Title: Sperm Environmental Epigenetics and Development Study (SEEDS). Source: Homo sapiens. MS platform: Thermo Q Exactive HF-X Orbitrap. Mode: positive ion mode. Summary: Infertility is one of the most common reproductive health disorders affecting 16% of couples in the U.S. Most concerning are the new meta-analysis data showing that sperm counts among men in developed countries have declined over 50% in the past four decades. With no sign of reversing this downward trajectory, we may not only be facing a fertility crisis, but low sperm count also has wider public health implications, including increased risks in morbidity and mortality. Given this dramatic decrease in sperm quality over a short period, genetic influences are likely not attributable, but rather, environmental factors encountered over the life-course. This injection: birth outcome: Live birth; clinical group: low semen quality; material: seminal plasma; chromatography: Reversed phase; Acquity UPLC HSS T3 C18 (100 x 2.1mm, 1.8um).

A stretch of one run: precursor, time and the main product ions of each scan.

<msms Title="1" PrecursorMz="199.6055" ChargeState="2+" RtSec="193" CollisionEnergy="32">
<masses>74.0964 84.0444 86.0601 110.0716 130.0501 156.0772 168.0892 171.0880 183.9129 184.9688 191.0925 250.1194 251.1508 269.1624</masses>
<heights>17.3 68.0 22.9 41.5 19.9 100.0 27.6 14.7 10.2 19.1 61.8 17.9 9.8 18.2</heights>
</msms>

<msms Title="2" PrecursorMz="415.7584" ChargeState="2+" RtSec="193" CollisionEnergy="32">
<masses>84.0446 84.0809 86.0965 110.0718 129.1024 141.0660 147.0766 159.0766 186.1243 197.1651 407.2444 415.7588 490.2657 589.3306</masses>
<heights>8.4 63.0 6.6 6.8 100.0 6.7 6.8 7.5 17.1 7.0 6.3 52.1 7.8 10.1</heights>
</msms>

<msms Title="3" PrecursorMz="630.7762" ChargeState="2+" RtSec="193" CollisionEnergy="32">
<masses>129.0663 129.1018 566.7472 608.2628 612.7421 613.2471 620.7728 621.2657 621.7563 622.2576 622.7570 630.7755 1238.5704 1239.5779</masses>
<heights>9.2 6.4 4.9 2.1 4.8 2.9 3.2 3.0 7.2 9.0 2.1 100.0 3.8 2.0</heights>
</msms>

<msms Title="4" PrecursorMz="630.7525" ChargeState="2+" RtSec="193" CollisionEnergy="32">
<masses>129.0666 129.1019 566.7478 608.2687 608.7640 612.7416 613.2382 620.7667 621.2628 621.7543 622.2613 622.7637 1238.5785 1239.5681</masses>
<heights>100.0 74.6 50.1 23.3 24.3 49.8 30.1 30.2 32.7 90.4 95.2 30.8 49.2 24.1</heights>
</msms>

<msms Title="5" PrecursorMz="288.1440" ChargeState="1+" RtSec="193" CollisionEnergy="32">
<masses>70.0650 84.0437 84.0807 85.0285 86.0964 109.0290 110.0712 127.0392 136.0755 288.1455</masses>
<heights>32.1 29.4 30.4 28.7 35.6 48.5 73.7 27.0 30.1 100.0</heights>
</msms>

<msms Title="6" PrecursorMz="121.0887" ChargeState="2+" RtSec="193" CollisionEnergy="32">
<masses>78.9970 84.9598 88.9529 93.0131 93.0573 93.0701 94.0651 97.0076 104.0575 107.0730 111.0235 121.0881 134.0967 148.1122</masses>
<heights>6.7 32.1 3.4 4.3 10.3 7.0 23.1 9.0 3.7 22.4 20.4 100.0 8.3 12.6</heights>
</msms>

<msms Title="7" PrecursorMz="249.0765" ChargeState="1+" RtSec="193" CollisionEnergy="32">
<masses>120.0810 130.0501 213.0579 231.0663 249.0764</masses>
<heights>9.9 3.2 1.0 3.4 100.0</heights>
</msms>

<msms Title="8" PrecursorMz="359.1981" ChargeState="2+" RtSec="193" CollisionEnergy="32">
<masses>70.0654 84.0444 84.0810 86.0969 110.0722 112.0882 115.0878 175.1193 293.6488 294.1495 302.6573 350.1916 350.6946 359.1971</masses>
<heights>8.4 17.7 12.2 15.2 8.4 5.2 7.2 5.4 24.9 6.5 25.4 51.7 17.1 100.0</heights>
</msms>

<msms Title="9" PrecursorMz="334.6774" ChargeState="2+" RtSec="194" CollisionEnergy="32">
<masses>70.0652 84.0441 86.0964 110.0714 116.0705 129.1027 140.0696 175.1197 278.1353 288.2023 317.2160 334.6766 418.2061 531.2885</masses>
<heights>10.5 7.7 8.6 100.0 5.6 6.2 8.7 7.6 31.3 7.6 8.4 58.9 8.3 13.7</heights>
</msms>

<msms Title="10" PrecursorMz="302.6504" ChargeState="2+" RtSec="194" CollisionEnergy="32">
<masses>84.0444 84.0809 86.0965 129.1024 132.1022 184.1081 262.1486 270.1680 270.6617 293.1716 293.6712 341.1842 455.2255 456.2125</masses>
<heights>17.2 17.1 100.0 51.0 16.2 9.1 9.4 9.4 12.2 42.2 18.7 10.1 14.4 15.3</heights>
</msms>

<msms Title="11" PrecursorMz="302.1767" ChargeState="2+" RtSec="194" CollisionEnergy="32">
<masses>84.0446 84.0809 86.0965 129.1023 132.1021 262.1490 270.1670 270.6617 293.1714 293.6711 341.1830 437.2153 455.2230 456.2119</masses>
<heights>17.7 14.2 100.0 48.7 16.0 8.3 8.9 9.9 49.2 18.0 11.7 8.4 16.3 18.9</heights>
</msms>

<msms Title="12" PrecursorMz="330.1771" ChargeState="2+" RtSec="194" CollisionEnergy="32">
<masses>83.0604 84.0445 86.0965 101.0709 102.0550 112.0872 130.0499 147.0765 257.1437 321.1718 321.6707 383.1665 468.2577 496.2502</masses>
<heights>12.5 83.5 41.0 25.3 26.9 12.5 64.0 30.9 14.8 100.0 35.6 64.9 22.3 25.8</heights>
</msms>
